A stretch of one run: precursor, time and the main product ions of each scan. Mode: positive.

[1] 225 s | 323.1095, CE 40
72.9376 Th / 9
190.8729 Th / 12
208.8832 Th / 62
218.8688 Th / 100
219.8704 Th / 16
225.0120 Th / 10
226.8938 Th / 16
236.8789 Th / 11
258.8623 Th / 23
262.8940 Th / 9
276.8733 Th / 28
300.9572 Th / 20
308.9008 Th / 65
323.1099 Th / 11

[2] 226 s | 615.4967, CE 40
80.0252 Th / 11
184.2257 Th / 12
300.9671 Th / 31
392.9520 Th / 13
400.0413 Th / 14
518.2379 Th / 11
615.4940 Th / 100

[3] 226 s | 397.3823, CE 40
81.0711 Th / 8
206.0811 Th / 6
214.0675 Th / 100
277.0002 Th / 13
300.9525 Th / 23
353.3185 Th / 6
397.3830 Th / 10

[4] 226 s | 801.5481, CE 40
157.0025 Th / 39
300.9413 Th / 43
300.9749 Th / 100
323.0230 Th / 39
334.2728 Th / 41
615.7160 Th / 38
651.7637 Th / 42
801.5408 Th / 65

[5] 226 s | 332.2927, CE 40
86.0964 Th / 54
136.0619 Th / 80
136.0739 Th / 54
208.8842 Th / 55
248.7609 Th / 58
332.2891 Th / 100

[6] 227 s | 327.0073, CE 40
52.0157 Th / 10
71.9299 Th / 18
86.0968 Th / 40
211.0485 Th / 13
216.8122 Th / 100
237.0120 Th / 24
300.9775 Th / 20
308.8477 Th / 14

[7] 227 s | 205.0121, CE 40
58.0658 Th / 100
108.0810 Th / 4
146.0599 Th / 2
190.9967 Th / 5
205.0138 Th / 3

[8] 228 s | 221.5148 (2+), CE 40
55.9351 Th / 3
58.0658 Th / 100
59.0692 Th / 3
74.0608 Th / 5
90.9479 Th / 3
104.1073 Th / 7
130.0652 Th / 4
148.0755 Th / 6
157.0757 Th / 3
158.0602 Th / 7
160.0754 Th / 6
175.0868 Th / 12
175.9759 Th / 3
216.6607 Th / 5

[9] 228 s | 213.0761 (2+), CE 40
55.9351 Th / 38
154.0624 Th / 91
166.9458 Th / 26
168.9255 Th / 18
171.0128 Th / 21
172.9929 Th / 18
181.0495 Th / 100
183.9123 Th / 77
185.9281 Th / 12
194.9409 Th / 38
201.9229 Th / 36
203.9390 Th / 25
213.0751 Th / 26
219.7350 Th / 16

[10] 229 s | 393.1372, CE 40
86.0969 Th / 15
226.8915 Th / 7
252.8948 Th / 7
264.8734 Th / 7
300.9504 Th / 10
300.9832 Th / 9
355.9419 Th / 6
393.1370 Th / 100

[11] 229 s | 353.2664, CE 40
72.0804 Th / 12
182.0224 Th / 13
216.1565 Th / 25
216.1820 Th / 100
300.9558 Th / 33
353.2649 Th / 46

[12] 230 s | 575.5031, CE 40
67.0548 Th / 29
81.0701 Th / 30
95.0859 Th / 41
145.9204 Th / 18
254.1801 Th / 20
273.8121 Th / 19
300.9316 Th / 24
300.9759 Th / 36
575.5046 Th / 100

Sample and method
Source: Triticum aestivum
MS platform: Thermo Q Exactive HF-X Orbitrap
Material: grain
Method: positive polarity, C18
Strain: Zhengmai 7698
Extract: 80% methanol
Run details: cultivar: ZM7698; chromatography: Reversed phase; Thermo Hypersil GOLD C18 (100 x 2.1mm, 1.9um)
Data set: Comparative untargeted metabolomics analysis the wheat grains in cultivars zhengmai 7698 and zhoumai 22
